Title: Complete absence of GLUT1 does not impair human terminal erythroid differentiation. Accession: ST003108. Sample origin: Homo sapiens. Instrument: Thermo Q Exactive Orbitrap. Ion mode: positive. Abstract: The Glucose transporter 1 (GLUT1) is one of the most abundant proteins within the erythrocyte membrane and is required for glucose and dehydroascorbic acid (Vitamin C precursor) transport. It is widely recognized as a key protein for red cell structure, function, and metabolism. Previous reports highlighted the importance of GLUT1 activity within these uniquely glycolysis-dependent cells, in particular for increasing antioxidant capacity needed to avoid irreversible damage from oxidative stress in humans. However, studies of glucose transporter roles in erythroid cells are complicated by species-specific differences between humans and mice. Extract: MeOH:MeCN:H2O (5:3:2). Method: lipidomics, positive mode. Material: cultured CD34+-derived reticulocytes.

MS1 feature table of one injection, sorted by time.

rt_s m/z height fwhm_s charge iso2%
85 267.1590 1.8e4 36 - -
86 452.3125 1.3e5 7 1 -
86 299.2579 5.3e4 25 - -
86 722.5041 5.3e4 5 - -
86 441.2796 4.3e4 16 - -
86 415.3203 4.2e4 10 - -
86 157.9745 4.1e4 113 - -
86 245.1407 3.9e4 112 - -
86 810.5511 3.9e4 9 - -
86 986.2337 2.3e4 60 - -
86 192.1095 2.0e4 25 - -
86 186.1488 1.8e4 48 - -
86 371.1960 1.7e4 5 - -
86 184.1696 1.6e4 40 - -
86 229.1435 1.6e4 10 - -
86 253.1433 1.4e4 9 - -
87 325.3210 1.6e5 5 - -
87 418.2111 1.1e5 8 - -
87 247.2417 7.8e4 9 - -
87 392.2556 7.8e4 9 - -
87 494.3238 7.4e4 12 - -
87 678.4779 7.2e4 7 - -
87 424.2192 6.0e4 9 - -
87 440.1933 5.5e4 8 - -
87 143.1542 3.3e4 51 - -
87 185.0857 2.3e4 69 - -
87 321.2407 2.1e4 25 - -
87 165.0909 1.9e4 7 - -
87 567.3446 1.8e4 16 - -
87 225.1848 1.6e4 40 - -
87 175.0010 1.5e4 14 - -
89 634.4518 9.5e4 5 - -
89 633.1740 6.1e4 35 - -
89 311.2575 3.7e4 7 - -
89 485.3574 3.1e4 12 - -
89 438.3085 2.6e4 7 - -
89 1119.2413 2.4e4 52 - -
89 848.5623 1.9e4 14 - -
89 283.2266 1.7e4 31 - -
89 174.1125 1.6e4 13 - -
90 605.3075 1.9e5 5 - -
90 272.2581 1.2e5 5 - -
90 623.3181 1.1e5 4 - -
90 590.4258 9.5e4 5 - -
90 517.2926 8.5e4 8 - -
90 574.3161 6.0e4 17 1 -
90 617.1794 5.9e4 65 - -
90 372.1007 3.3e4 21 - -
90 228.1594 2.1e4 57 - -
90 413.2314 2.1e4 24 - -
90 267.2316 2.1e4 39 - -
90 309.2269 1.9e4 8 - -
91 351.3366 1.6e5 4 - -
91 299.0614 1.3e5 5 - -
91 341.1084 1.1e5 4 - -
91 546.3996 7.3e4 8 - -
91 176.1393 3.6e4 78 - -
91 485.2877 2.7e4 5 - -
91 399.3465 2.6e4 65 - -
91 177.0798 1.8e4 37 - -
91 197.1172 1.6e4 20 - -
93 541.3509 1.2e5 4 - -
93 732.5453 6.7e4 5 - -
93 642.3417 5.1e4 14 1 -
93 318.3000 2.9e4 22 - -
93 430.2585 2.7e4 39 - -
94 478.3293 1.5e5 4 - -
94 526.3605 1.3e5 10 2 -
94 688.5199 9.9e4 5 - -
94 578.3084 9.9e4 9 1 -
94 1051.7136 8.5e4 9 1 -
94 458.3471 7.6e4 5 - -
94 403.2313 6.5e4 4 - -
94 581.3079 4.9e4 5 - -
94 240.2684 4.1e4 7 - -
94 490.3162 3.8e4 37 - -
94 263.1338 2.7e4 74 - -
95 316.3208 1.8e5 4 - -
95 511.3031 1.5e5 7 - -
95 644.4935 1.4e5 5 - -
95 616.1763 1.4e5 67 - -
95 493.2925 1.1e5 5 - -
95 280.2610 1.1e5 5 - -
95 574.3516 9.3e4 5 1 -
95 406.2714 6.0e4 9 - -
95 404.2536 5.3e4 12 - -
95 622.3342 4.8e4 5 - -
95 369.1246 4.0e4 22 - -
95 674.2171 3.6e4 22 - -
95 199.1691 3.6e4 70 - -
95 316.2844 3.1e4 21 - -
95 184.1888 2.8e4 57 - -
95 158.1542 1.9e4 60 - -
95 241.1796 1.8e4 47 - -
95 213.1848 1.7e4 44 - -
95 219.0539 1.6e4 29 - -
97 600.4675 1.6e5 5 - -
97 451.3612 1.1e5 5 - -
97 479.2961 7.1e4 5 - -
97 299.1640 2.1e4 29 - -
97 229.1435 2.0e4 14 - -
97 225.1483 1.7e4 7 - -
98 556.4414 1.6e5 7 1 -
98 325.2734 3.1e4 5 - -
98 278.2839 2.4e4 8 - -
99 548.3169 1.6e5 7 2 -
99 394.2713 1.5e5 13 1 -
99 267.1225 8.1e4 5 - -
99 346.3465 5.7e4 5 - -
99 702.3982 4.3e4 22 - -
99 158.0488 3.3e4 87 - -
100 415.3203 1.3e5 5 - -
100 662.3656 6.5e4 7 - -
100 702.5353 5.6e4 10 1 -
100 227.1640 1.9e4 60 - -
102 402.3574 1.7e5 7 - -
102 313.3210 1.4e5 8 - -
102 184.0731 1.3e5 8 - -
102 614.4832 1.2e5 10 - -
102 658.5092 8.5e4 10 - -
102 463.3164 8.0e4 16 - -
102 746.5617 4.6e4 8 - -
102 682.3902 4.3e4 7 - -
102 445.2918 4.2e4 10 - -
102 241.1222 2.2e4 46 - -
103 644.3780 3.5e4 7 - -
103 408.3618 3.5e4 16 - -
103 263.1595 3.0e4 43 - -
103 221.1233 2.5e4 12 - -
103 220.0277 2.1e4 50 - -
104 538.3143 1.9e5 5 - -
104 363.3101 9.4e4 5 - -
104 380.3367 8.0e4 7 1 -
104 285.2421 4.2e4 36 - -
104 401.2649 3.3e4 7 - -
104 204.1134 2.9e4 77 - -
104 161.0142 2.0e4 63 - -
104 156.1019 1.9e4 65 - -
106 622.4075 1.7e5 7 1 -
106 570.4570 1.4e5 13 1 -
106 353.3522 1.3e5 4 - -
106 692.4477 8.7e4 7 - -
106 615.4866 3.7e4 10 - -
106 473.2870 2.4e4 31 - -
106 283.1749 2.3e4 25 - -
106 371.3155 2.2e4 73 - -
106 195.1017 2.1e4 12 - -
107 251.0465 1.7e5 9 - -
107 544.3369 1.6e5 5 1 -
107 690.4325 1.6e5 5 - -
107 503.3329 5.8e4 9 - -
107 311.1039 5.2e4 8 - -
107 286.3101 5.1e4 8 - -
107 421.2244 4.2e4 8 - -
107 221.1172 2.1e4 69 - -
108 572.3706 1.6e5 5 - -
108 747.4779 1.3e5 9 1 -
108 720.4072 1.0e5 7 - -
108 492.3444 6.9e4 8 - -
108 346.3312 4.2e4 7 - -
108 167.1066 2.8e4 87 - -
108 465.3323 2.7e4 12 - -
110 666.3969 1.9e5 5 1 -
110 445.1197 1.5e5 5 - -
110 336.3257 1.0e5 4 - -
110 368.3520 1.0e5 4 - -
110 372.1008 8.9e4 9 - -
110 706.4572 8.9e4 7 1 -
110 299.0615 8.1e4 9 - -
110 415.2813 2.5e4 13 - -
110 201.0626 2.4e4 9 - -
110 199.1804 2.1e4 10 - -
111 548.3708 1.6e5 5 - -
111 408.2871 1.4e5 17 1 -
111 583.3760 1.3e5 9 2 -
111 394.3525 1.1e5 12 - -
111 664.3816 8.7e4 4 - -
111 1165.7453 8.1e4 5 - -
111 704.4473 7.7e4 5 - -
111 402.3728 4.7e4 5 - -
111 459.3069 3.7e4 14 - -
111 255.1953 2.3e4 83 - -
112 562.8343 1.9e5 5 - -
112 731.4834 1.8e5 4 1 -
112 1123.6587 1.6e5 5 1 -
112 421.2709 1.5e5 5 - -
112 410.3738 1.1e5 5 - -
112 308.0909 9.4e4 7 - -
112 352.3207 8.1e4 5 - -
113 491.2928 1.7e5 8 - -
113 377.3261 6.2e4 13 - -
113 672.5248 4.9e4 8 - -
113 498.4379 3.2e4 5 - -
115 662.4384 1.0e5 9 - -
115 606.4123 1.0e5 7 - -
115 628.4987 8.9e4 8 - -
115 506.3242 8.8e4 5 - -
115 536.3708 7.9e4 7 - -
115 760.4386 6.0e4 5 - -
115 606.3764 4.7e4 5 - -
